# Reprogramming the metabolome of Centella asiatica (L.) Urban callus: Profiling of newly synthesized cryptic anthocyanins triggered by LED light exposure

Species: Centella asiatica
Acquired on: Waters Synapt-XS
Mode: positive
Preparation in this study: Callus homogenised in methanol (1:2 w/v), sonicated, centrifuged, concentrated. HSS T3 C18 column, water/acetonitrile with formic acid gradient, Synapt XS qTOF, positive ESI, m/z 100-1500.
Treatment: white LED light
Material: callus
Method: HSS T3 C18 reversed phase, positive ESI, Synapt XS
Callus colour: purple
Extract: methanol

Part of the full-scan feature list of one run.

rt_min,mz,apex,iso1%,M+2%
5.90,356.186,5.6e2,26,-
5.90,235.080,4.5e2,-,-
5.90,274.090,4.1e2,-,-
5.90,470.149,3.1e2,-,-
5.90,293.092,3.0e2,-,-
5.90,302.115,2.7e2,-,-
5.90,259.068,2.6e2,-,-
5.90,295.120,2.3e2,-,-
5.90,341.192,2.1e2,-,-
5.90,412.223,2.0e2,-,-
5.91,463.140,6.9e2,-,-
5.91,545.211,5.2e2,-,-
5.91,928.292,3.8e2,-,-
5.91,609.239,3.3e2,-,-
5.91,500.183,2.1e2,-,-
5.91,439.168,2.0e2,-,-
5.91,229.131,5.2e2,-,-
5.91,609.223,3.2e2,-,-
5.91,384.183,3.1e2,-,-
5.91,469.149,3.0e2,35,-
5.91,928.323,2.8e2,-,-
5.91,266.110,2.5e2,-,-
5.91,284.143,2.1e2,-,-
5.91,393.121,2.1e2,-,-
5.91,617.717,2.0e2,-,-
5.91,453.672,2.0e2,-,-
5.91,618.204,2.0e2,-,-
5.91,409.250,2.0e2,-,-
5.91,359.120,3.0e2,-,-
5.91,616.199,2.9e2,-,-
5.91,929.313,2.0e2,-,-
5.92,908.334,2.7e2,-,-
5.92,297.085,2.4e2,-,-
5.92,489.168,6.2e2,-,-
5.92,253.092,3.4e2,-,-
5.92,251.089,2.6e2,-,-
5.92,755.286,2.1e2,91,-
5.92,314.103,2.5e2,-,-
5.93,414.273,4.0e2,-,-
5.93,515.176,2.2e2,-,-
5.93,763.279,2.0e2,-,-
5.94,308.199,2.4e2,-,-
5.94,527.193,3.1e2,-,-
5.94,359.116,2.7e2,-,-
5.94,470.160,3.1e2,-,-
5.94,612.239,3.0e2,-,-
5.94,523.238,2.8e2,-,-
5.94,617.204,2.7e2,-,-
5.94,315.157,2.0e2,-,-
5.95,435.155,4.5e2,-,-
5.95,414.269,3.9e2,31,-
5.95,334.092,2.6e2,-,-
5.95,209.109,2.6e2,-,-
5.95,284.154,2.5e2,-,-
5.95,461.669,2.4e2,-,-
5.95,609.230,2.8e2,43,-
5.95,453.179,2.4e2,-,-
5.95,384.186,2.4e2,-,-
5.96,162.073,6.7e2,-,-
5.96,937.303,3.1e2,-,-
5.96,251.085,2.6e2,-,-
5.97,221.141,5.2e2,-,-
5.97,291.116,2.9e2,-,-
5.97,612.228,2.6e2,-,-
5.97,314.108,3.4e2,-,-
5.97,444.181,2.6e2,-,-
5.97,908.317,2.4e2,-,-
5.97,908.364,2.0e2,60,-
5.98,202.126,2.6e2,-,-
5.98,600.248,2.4e2,-,-
5.98,203.158,3.7e2,-,-
5.98,937.266,2.1e2,49,-
5.99,612.245,2.7e2,50,-
5.99,441.257,2.4e2,-,-
5.99,335.086,2.4e2,-,-
5.99,207.067,3.0e2,-,-
5.99,271.165,2.2e2,-,-
5.99,612.222,2.1e2,-,-
5.99,384.176,2.1e2,-,-
6.00,319.120,4.3e2,-,-
6.00,279.161,3.1e2,-,-
6.00,279.156,3.4e2,-,-
6.00,314.104,3.0e2,-,-
6.00,178.066,6.8e2,-,-
6.00,334.091,2.1e2,-,-
6.01,612.232,2.3e2,-,-
6.01,384.146,3.0e2,-,-
6.01,642.168,2.8e2,-,-
6.02,208.073,3.6e2,-,-
6.02,187.558,2.2e2,-,-
6.02,279.177,2.0e2,-,-
6.03,442.174,3.6e2,-,-
6.03,256.157,3.3e2,-,-
6.03,608.218,2.3e2,-,-
6.03,280.120,2.2e2,-,-
6.04,389.075,2.8e2,-,-
6.04,195.133,2.8e2,-,-
6.05,277.676,2.6e2,-,-
6.05,611.236,5.7e2,-,-
6.06,276.194,4.7e2,-,-
